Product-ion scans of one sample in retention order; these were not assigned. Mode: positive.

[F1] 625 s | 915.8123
**Dominant (over 30%)** 611.881 612.887 915.815 613.893
**Intermediate (5 to 30%)** 610.875 59.063
**Minor (up to 5%)** 614.894 897.881

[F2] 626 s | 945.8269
**Dominant (over 30%)** 88.113
**Intermediate (5 to 30%)** 89.116
**Minor (up to 5%)** 879.749 942.823 886.796 89.072 575.504 928.807

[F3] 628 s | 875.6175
**Dominant (over 30%)** 602.522 576.506 578.521 601.519 577.518 575.503 858.763
**Intermediate (5 to 30%)** 604.539 580.538 574.492 552.509 603.534 579.533 551.504 573.487 840.753
**Minor (up to 5%)** 313.273 263.236 872.991 339.288 857.850 314.278 264.240 265.252

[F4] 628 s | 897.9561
**Dominant (over 30%)** 599.500 601.518 577.519 881.759 551.500 600.508
**Intermediate (5 to 30%)** 625.523 576.507 603.531 880.738 575.508 627.526 602.524 287.235 88.112 339.287 624.517 829.726 600.623 598.548 623.504 597.480 880.857 265.271 598.480 616.629 578.527 579.519

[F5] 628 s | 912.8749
**Dominant (over 30%)** 894.865 591.536
**Intermediate (5 to 30%)** 625.518 895.772 613.517 614.622 264.267 287.233 609.865 608.863 565.519 639.537 630.617 632.637 611.504 610.874 615.531 627.534
**Minor (up to 5%)** 611.878 599.503 269.227 589.517 327.288 339.290 203.179 603.536 830.732 612.614

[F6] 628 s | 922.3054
**Dominant (over 30%)** 922.307
**Intermediate (5 to 30%)** 577.514 88.112 905.755 601.515
**Minor (up to 5%)** 623.508 617.904 116.142 615.898 625.523 616.892 649.502 579.523 649.527 578.522

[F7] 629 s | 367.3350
**Dominant (over 30%)** 88.112 367.335 89.116
**Minor (up to 5%)** 159.115 255.212 147.115 145.101 241.194 173.130 322.309

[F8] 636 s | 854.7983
**Dominant (over 30%)** 854.798
**Intermediate (5 to 30%)** 580.529 581.533 579.524 554.513 553.509 555.515 552.504 578.524
**Minor (up to 5%)** 551.500 608.563 609.562 582.532 524.477 599.496 577.506 550.499 837.764 525.473 577.529

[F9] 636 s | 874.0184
**Dominant (over 30%)** 575.503 601.516 577.515
**Intermediate (5 to 30%)** 576.505 600.504 857.754 856.747 603.527 599.504 602.523 574.491 578.524
**Minor (up to 5%)** 573.485 263.234 574.597 339.290 313.272

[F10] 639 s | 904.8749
**Dominant (over 30%)** 605.542 604.538 603.529 607.558 602.523 606.554
**Intermediate (5 to 30%)** 887.800 601.518 631.560 575.503 630.554
**Minor (up to 5%)** 579.526 578.522 577.512 869.786 901.932 576.503

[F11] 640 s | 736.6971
**Dominant (over 30%)** 736.702 88.113
**Intermediate (5 to 30%)** 701.580 719.708 701.555 719.560 88.073 116.141 718.614
**Minor (up to 5%)** 449.289 431.287 671.576 579.530 179.002

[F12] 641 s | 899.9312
**Dominant (over 30%)** 601.521 602.522 603.539 600.503 599.506
**Intermediate (5 to 30%)** 882.756 883.775 577.510 578.522 626.522 604.553 627.540 602.635 605.549
**Minor (up to 5%)** 625.525 579.540 575.507 864.766 261.221 604.524 864.732 576.505 628.542 627.509 339.291 869.742 865.763

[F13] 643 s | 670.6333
**Dominant (over 30%)** 371.359 670.631 372.362 370.356
**Intermediate (5 to 30%)** 373.365 369.353
**Minor (up to 5%)** 162.136 161.133 303.228 244.213

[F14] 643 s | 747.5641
**Dominant (over 30%)** 747.564
**Intermediate (5 to 30%)** 369.353 319.195 379.218
**Minor (up to 5%)** 379.285 730.752 273.256 147.118 243.212 715.691 233.226 368.198 135.117 149.131 219.207 161.127 217.201 247.239 165.168

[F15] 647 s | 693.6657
**Dominant (over 30%)** 370.356 369.352
**Minor (up to 5%)** 161.131 147.116

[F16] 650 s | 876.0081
**Dominant (over 30%)** 577.518 603.533 602.525 576.506 578.524
**Intermediate (5 to 30%)** 575.502 601.522 858.761 604.531
**Minor (up to 5%)** 579.530

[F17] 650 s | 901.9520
**Dominant (over 30%)** 603.536 602.523 601.517 604.538
**Intermediate (5 to 30%)** 884.777 605.551 602.630 600.501
**Minor (up to 5%)** 577.516 628.531 885.778 629.575 884.859 599.504 578.524 884.826 265.253 629.551 885.810

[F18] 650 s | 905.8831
**Dominant (over 30%)** 606.553 604.538 605.549 603.535 608.569
**Intermediate (5 to 30%)** 607.567 632.571 888.813 578.524 631.567 576.509 577.521
**Minor (up to 5%)** 575.504 902.945 265.252 341.305

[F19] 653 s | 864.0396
**Dominant (over 30%)** 564.542 590.559 563.539 589.557
**Intermediate (5 to 30%)** 578.525 846.798 591.549 577.517 565.533 579.530
**Minor (up to 5%)** 604.530 603.541

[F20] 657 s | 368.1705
**Dominant (over 30%)** 88.112 89.116
**Intermediate (5 to 30%)** 90.118
**Minor (up to 5%)** 257.226 102.127 281.109 199.964 323.309 135.118

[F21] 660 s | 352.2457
**Dominant (over 30%)** 74.098 352.247

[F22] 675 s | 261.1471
**Dominant (over 30%)** 98.975
**Intermediate (5 to 30%)** 142.032 99.980 159.034 201.021 201.058 159.000 141.969 160.036 201.009 200.025 159.908 141.000 184.959 200.929 164.952 88.110
**Minor (up to 5%)** 140.993

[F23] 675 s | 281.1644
**Dominant (over 30%)** 151.028 150.026 149.022
**Intermediate (5 to 30%)** 281.164 207.091 206.092
**Minor (up to 5%)** 205.083 121.027 122.031 123.035

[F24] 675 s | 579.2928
**Dominant (over 30%)** 301.141
**Intermediate (5 to 30%)** 579.293

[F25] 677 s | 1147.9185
**Dominant (over 30%)** 1147.930
**Intermediate (5 to 30%)** 979.807 703.563 631.467 701.548 468.357
**Minor (up to 5%)** 685.561 1076.838 615.479 425.339 1044.856 611.471 485.355

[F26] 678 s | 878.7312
**Dominant (over 30%)** 579.530 605.548 577.517
**Intermediate (5 to 30%)** 578.516 604.547 603.539
**Minor (up to 5%)** 576.519 580.532 861.775 591.573 605.604 843.867 861.830 581.531 875.974

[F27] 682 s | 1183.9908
**Dominant (over 30%)** 1184.004 429.374
**Intermediate (5 to 30%)** 445.367
**Minor (up to 5%)** 884.788 430.379 603.534 1125.938 884.754 503.429 601.525 991.846 1116.817 991.885 1132.832 602.527 165.092 1167.047 503.406 883.765 605.563

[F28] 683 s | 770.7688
**Dominant (over 30%)** 770.777 753.749
**Intermediate (5 to 30%)** 473.508 490.530
**Minor (up to 5%)** 475.525 471.496 447.496 641.615 753.528 184.076 569.596 97.101 705.445 298.270 735.501 111.117 705.474 279.229 339.348 663.390 543.506 277.222 529.505 137.134

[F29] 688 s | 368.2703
**Dominant (over 30%)** 88.112 368.270 89.115
**Intermediate (5 to 30%)** 90.119
**Minor (up to 5%)** 323.318 199.965

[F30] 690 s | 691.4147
**Dominant (over 30%)** 413.267 301.140 691.422
**Intermediate (5 to 30%)** 370.356 369.348

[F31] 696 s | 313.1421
**Dominant (over 30%)** 149.023 91.054 313.144 205.085
**Intermediate (5 to 30%)** 105.029 269.033
**Minor (up to 5%)** 281.245 88.112 296.196 121.033 253.042 211.099 296.182 295.182 153.073 253.223 253.019 239.061 133.105

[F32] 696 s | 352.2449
**Dominant (over 30%)** 74.097 352.247
**Minor (up to 5%)** 88.112 86.096

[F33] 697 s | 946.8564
**Dominant (over 30%)** 649.593 647.613 673.651 369.352
**Intermediate (5 to 30%)** 929.905 561.488 577.531 605.526 591.582 623.560 603.519 929.955 645.625
**Minor (up to 5%)** 623.581 577.506 929.848 911.980 563.513 605.551 579.508 647.500 649.658 563.547 543.476 911.949 485.423 485.454 149.140

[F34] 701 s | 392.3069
**Dominant (over 30%)** 149.022 150.026
**Intermediate (5 to 30%)** 167.033 280.163 168.037
**Minor (up to 5%)** 279.159 71.087 113.133 262.152 57.072

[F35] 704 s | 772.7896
**Dominant (over 30%)** 772.796 755.769 475.523
**Intermediate (5 to 30%)** 413.263
**Minor (up to 5%)** 492.548 643.630 671.573 571.622 531.504 545.523 301.146 279.230 125.131 657.663 503.483 184.075 293.249 517.510 139.150 433.410 97.102 712.884 153.169 754.814 383.139 729.510 713.008 710.856

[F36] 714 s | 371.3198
**Dominant (over 30%)** 371.321 129.054 268.977
**Intermediate (5 to 30%)** 111.043 147.065 259.190 166.952 241.178 59.062 101.060 88.112 355.222 266.994
**Minor (up to 5%)** 356.226 268.264 226.996 83.049 284.160 102.130 71.087 310.937 354.352 162.137 311.004 57.075 354.393 284.202 266.973

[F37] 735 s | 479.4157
**Dominant (over 30%)** 88.112
**Intermediate (5 to 30%)** 89.115

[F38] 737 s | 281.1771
**Dominant (over 30%)** 151.028 150.026 149.022
**Intermediate (5 to 30%)** 207.091 206.088
**Minor (up to 5%)** 121.028 205.084 122.031 123.033

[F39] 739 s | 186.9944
**Dominant (over 30%)** 186.993 169.965 104.992 127.955 145.097
**Intermediate (5 to 30%)** 145.962 88.021 113.973 88.112 169.086 151.074 127.126 123.084 85.945
**Minor (up to 5%)** 169.117 105.030 102.090 103.056 170.120 98.971 55.057 81.072 109.097 172.104 84.080 97.991 73.001 95.088

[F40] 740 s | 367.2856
**Dominant (over 30%)** 88.113 89.116
**Minor (up to 5%)** 322.308

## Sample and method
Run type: pooled QC
Method: QTOF positive mode
Study: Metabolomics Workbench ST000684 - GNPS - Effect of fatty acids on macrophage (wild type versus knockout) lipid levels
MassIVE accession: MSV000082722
